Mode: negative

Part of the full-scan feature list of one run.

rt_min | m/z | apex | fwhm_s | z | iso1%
12.19 | 146.938 | 1.5e1 | 3 | - | -
12.19 | 200.864 | 1.4e1 | 5 | - | -
12.21 | 102.953 | 2.9e1 | 6 | - | -
12.22 | 199.855 | 3.2e1 | 17 | - | -
12.22 | 113.931 | 1.1e1 | 6 | - | -
12.22 | 189.868 | 1.0e1 | 2 | - | -
12.23 | 206.974 | 1.8e1 | 5 | - | -
12.24 | 621.441 | 1.0e1 | 8 | - | -
12.25 | 102.950 | 2.8e1 | 28 | - | -
12.25 | 705.468 | 1.7e1 | 9 | - | -
12.25 | 154.951 | 6.1e0 | 5 | - | -
12.25 | 190.932 | 6.1e0 | 5 | - | -
12.25 | 176.866 | 1.0e1 | 5 | - | -
12.25 | 125.876 | 5.1e0 | 5 | - | -
12.26 | 137.010 | 3.0e1 | 12 | - | -
12.27 | 123.907 | 8.1e0 | 3 | - | -
12.28 | 144.927 | 3.9e1 | 11 | - | -
12.29 | 173.876 | 1.4e1 | 4 | - | -
12.29 | 162.990 | 7.1e0 | 4 | - | -
12.29 | 188.853 | 6.2e0 | 4 | - | -
12.30 | 199.863 | 2.3e1 | 9 | - | -
12.30 | 135.906 | 8.1e0 | 5 | - | -
12.30 | 172.867 | 1.3e1 | 5 | - | -
12.31 | 101.937 | 1.8e1 | 3 | - | -
12.31 | 114.937 | 1.6e1 | 3 | - | -
12.31 | 134.993 | 1.0e1 | 7 | - | -
12.33 | 137.014 | 3.9e1 | 35 | - | -
12.33 | 174.870 | 1.4e1 | 4 | - | -
12.34 | 118.934 | 1.5e1 | 6 | - | -
12.35 | 125.932 | 3.6e1 | 8 | - | -
12.35 | 162.986 | 1.5e1 | 12 | - | -
12.35 | 496.734 | 6.1e0 | 5 | - | -
12.36 | 217.857 | 9.1e0 | 7 | - | -
12.36 | 113.924 | 5.8e0 | 7 | - | -
12.36 | 485.288 | 2.8e1 | 4 | - | -
12.36 | 114.941 | 1.8e1 | 5 | - | -
12.36 | 136.897 | 1.2e1 | 6 | - | -
12.37 | 297.254 | 1.0e1 | 4 | - | -
12.37 | 127.934 | 8.0e0 | 4 | - | -
12.39 | 126.939 | 9.1e0 | 4 | - | -
12.40 | 137.012 | 3.9e1 | 35 | - | -
12.40 | 216.861 | 1.5e1 | 3 | - | -
12.40 | 477.201 | 6.1e0 | 6 | - | -
12.40 | 171.933 | 6.0e0 | 5 | - | -
12.41 | 125.935 | 3.7e1 | 4 | - | -
12.41 | 199.858 | 2.0e1 | 4 | - | -
12.41 | 113.932 | 7.4e0 | 3 | - | -
12.41 | 637.178 | 6.1e0 | 3 | - | -
12.42 | 183.025 | 1.2e1 | 4 | - | -
12.45 | 101.934 | 1.3e1 | 6 | - | -
12.45 | 118.997 | 1.2e1 | 10 | - | -
12.45 | 451.348 | 5.1e0 | 3 | - | -
12.46 | 311.178 | 3.0e1 | 18 | - | -
12.46 | 198.867 | 5.1e0 | 4 | - | -
12.47 | 160.915 | 8.3e0 | 4 | - | -
12.48 | 200.860 | 1.6e1 | 4 | - | -
12.49 | 167.877 | 7.8e0 | 2 | - | -
12.50 | 125.935 | 2.9e1 | 5 | - | -
12.50 | 134.900 | 2.2e1 | 15 | - | -
12.50 | 173.877 | 1.7e1 | 8 | - | -
12.50 | 445.250 | 1.3e1 | 4 | - | -
12.50 | 112.988 | 1.0e1 | 7 | - | -
12.51 | 216.862 | 1.6e1 | 3 | - | -
12.52 | 101.937 | 2.0e1 | 3 | - | -
12.52 | 210.961 | 5.1e0 | 5 | - | -
12.53 | 838.454 | 1.5e1 | 5 | - | -
12.56 | 144.928 | 3.5e1 | 12 | - | -
12.56 | 445.248 | 1.7e1 | 3 | - | -
12.56 | 101.946 | 1.5e1 | 6 | - | -
12.56 | 134.989 | 1.1e1 | 6 | - | -
12.57 | 112.991 | 1.3e1 | 4 | - | -
12.57 | 113.928 | 9.1e0 | 5 | - | -
12.57 | 162.990 | 1.3e1 | 8 | - | -
12.58 | 206.980 | 1.7e1 | 3 | - | -
12.58 | 197.867 | 7.1e0 | 10 | - | -
12.60 | 123.907 | 8.1e0 | 7 | - | -
12.60 | 128.929 | 5.1e0 | 4 | - | -
12.62 | 311.172 | 3.8e1 | 3 | - | -
12.63 | 134.897 | 1.8e1 | 8 | - | -
12.63 | 178.980 | 1.1e1 | 4 | - | -
12.63 | 176.865 | 8.1e0 | 3 | - | -
12.63 | 127.938 | 6.1e0 | 4 | - | -
12.63 | 311.178 | 3.5e1 | 7 | - | -
12.63 | 174.874 | 1.6e1 | 8 | - | -
12.66 | 206.982 | 1.7e1 | 9 | - | -
12.66 | 169.881 | 7.1e0 | 4 | - | -
12.67 | 102.948 | 2.4e1 | 5 | - | -
12.68 | 172.869 | 1.5e1 | 3 | - | -
12.68 | 183.865 | 7.1e0 | 6 | - | -
12.68 | 134.900 | 2.2e1 | 15 | - | -
12.68 | 200.861 | 1.5e1 | 8 | - | -
12.68 | 201.860 | 7.1e0 | 9 | - | -
12.68 | 418.978 | 5.1e0 | 4 | - | -
12.69 | 103.924 | 9.1e0 | 5 | - | -
12.70 | 113.928 | 5.7e0 | 4 | - | -
12.71 | 485.290 | 4.0e1 | 10 | - | -
12.71 | 102.952 | 2.3e1 | 4 | - | -
12.72 | 101.937 | 1.8e1 | 7 | - | -
12.72 | 218.876 | 7.0e0 | 8 | - | -
12.76 | 201.860 | 7.1e0 | 9 | - | -
12.78 | 838.492 | 1.7e1 | 8 | - | -
12.78 | 128.937 | 8.5e0 | 3 | - | -
12.78 | 765.379 | 7.1e0 | 5 | - | -
12.78 | 274.786 | 6.1e0 | 3 | - | -
12.79 | 125.932 | 3.7e1 | 36 | - | -
12.79 | 486.296 | 2.2e1 | 3 | - | -
12.79 | 103.924 | 1.0e1 | 8 | - | -
12.80 | 705.475 | 2.0e1 | 7 | - | -
12.80 | 134.989 | 9.1e0 | 3 | - | -
12.80 | 481.258 | 8.1e0 | 4 | - | -
12.81 | 272.807 | 1.4e1 | 7 | - | -
12.82 | 146.939 | 1.5e1 | 7 | - | -
12.83 | 169.885 | 9.2e0 | 4 | - | -
12.84 | 311.180 | 3.6e1 | 8 | 1 | 17
12.84 | 142.950 | 5.1e0 | 4 | - | -
12.85 | 145.931 | 1.4e1 | 3 | - | -
12.85 | 112.989 | 1.1e1 | 8 | - | -
12.85 | 178.982 | 7.1e0 | 5 | - | -
12.86 | 311.175 | 4.6e1 | 9 | - | -
12.86 | 445.242 | 1.3e1 | 4 | - | -
12.87 | 128.939 | 7.1e0 | 3 | - | -
12.88 | 114.939 | 2.6e1 | 30 | - | -
12.89 | 485.290 | 6.1e1 | 10 | - | -
12.89 | 177.862 | 7.1e0 | 4 | - | -
12.89 | 141.932 | 6.1e0 | 5 | - | -
12.89 | 279.176 | 5.5e0 | 5 | - | -
12.90 | 183.016 | 1.2e1 | 5 | - | -
12.90 | 176.862 | 7.1e0 | 4 | - | -
12.90 | 481.267 | 6.1e0 | 5 | - | -
12.90 | 118.934 | 1.6e1 | 19 | - | -
12.90 | 118.903 | 5.1e0 | 6 | - | -
12.92 | 145.933 | 1.2e1 | 8 | - | -
12.93 | 109.943 | 7.2e0 | 4 | - | -
12.94 | 206.974 | 1.7e1 | 4 | - | -
12.95 | 173.875 | 1.6e1 | 7 | - | -
12.96 | 101.928 | 1.0e1 | 5 | - | -
12.96 | 128.934 | 1.0e1 | 10 | - | -
12.96 | 118.997 | 7.1e0 | 9 | - | -
12.97 | 765.364 | 6.1e0 | 5 | - | -
12.98 | 102.952 | 2.6e1 | 15 | - | -
12.99 | 171.934 | 9.1e0 | 8 | - | -
12.99 | 189.858 | 8.1e0 | 7 | - | -
12.99 | 270.865 | 6.1e0 | 5 | - | -
13.00 | 112.989 | 1.6e1 | 7 | - | -
13.00 | 129.934 | 1.0e1 | 4 | - | -
13.01 | 103.924 | 1.1e1 | 2 | - | -
13.01 | 705.453 | 2.5e1 | 9 | - | -
13.01 | 174.867 | 1.8e1 | 5 | - | -
13.01 | 178.980 | 1.0e1 | 8 | - | -
13.01 | 127.938 | 6.7e0 | 6 | - | -
13.02 | 174.871 | 2.2e1 | 17 | - | -
13.02 | 146.937 | 1.5e1 | 9 | - | -
13.02 | 263.170 | 1.2e1 | 5 | - | -
13.02 | 176.856 | 9.0e0 | 6 | - | -
13.03 | 137.017 | 2.7e1 | 4 | - | -
13.03 | 705.465 | 2.6e1 | 6 | - | -
13.04 | 486.299 | 2.9e1 | 9 | - | -
13.04 | 518.975 | 1.4e1 | 5 | - | -
13.05 | 125.935 | 3.6e1 | 3 | - | -
13.06 | 173.873 | 1.3e1 | 5 | - | -
13.06 | 187.982 | 5.1e0 | 4 | - | -
13.07 | 200.863 | 2.0e1 | 8 | - | -
13.07 | 101.935 | 1.7e1 | 9 | - | -
13.07 | 113.927 | 1.2e1 | 7 | - | -
13.07 | 118.929 | 1.1e1 | 5 | - | -
13.08 | 299.268 | 3.3e1 | 3 | - | -
13.08 | 838.501 | 2.4e1 | 7 | 1 | 54
13.10 | 145.931 | 1.7e1 | 11 | - | -
13.11 | 126.931 | 8.1e0 | 4 | - | -
13.11 | 118.993 | 7.9e0 | 8 | - | -
13.11 | 168.997 | 5.1e0 | 4 | - | -
13.12 | 114.942 | 2.4e1 | 8 | - | -
13.13 | 837.496 | 4.3e1 | 19 | - | -
13.13 | 486.286 | 3.9e1 | 6 | - | -
13.13 | 518.968 | 1.5e1 | 4 | - | -
13.13 | 175.874 | 9.1e0 | 6 | - | -
13.13 | 101.945 | 8.7e0 | 4 | - | -
13.13 | 162.986 | 8.0e0 | 6 | - | -
13.13 | 134.990 | 6.1e0 | 5 | - | -
13.14 | 637.149 | 7.1e0 | 5 | - | -
13.15 | 199.856 | 2.5e1 | 10 | - | -
13.16 | 146.941 | 1.5e1 | 6 | - | -
13.17 | 190.935 | 8.1e0 | 3 | - | -
13.18 | 125.931 | 2.9e1 | 6 | - | -
13.18 | 216.860 | 1.2e1 | 6 | - | -
13.18 | 272.798 | 1.3e1 | 4 | - | -
13.19 | 837.494 | 5.4e1 | 7 | - | -
13.19 | 172.868 | 1.5e1 | 4 | - | -
13.19 | 112.988 | 1.4e1 | 16 | - | -
13.19 | 123.908 | 7.3e0 | 4 | - | -
13.19 | 103.927 | 7.1e0 | 6 | - | -
13.19 | 300.879 | 7.1e0 | 3 | - | -
13.19 | 134.993 | 6.1e0 | 2 | - | -
13.20 | 311.171 | 2.2e1 | 10 | - | -
13.22 | 142.950 | 5.1e0 | 5 | - | -
13.25 | 144.925 | 3.5e1 | 6 | - | -
13.27 | 146.943 | 1.2e1 | 5 | - | -
13.28 | 838.482 | 3.3e1 | 8 | - | -
13.28 | 174.875 | 1.9e1 | 8 | - | -
13.29 | 118.933 | 1.3e1 | 5 | - | -
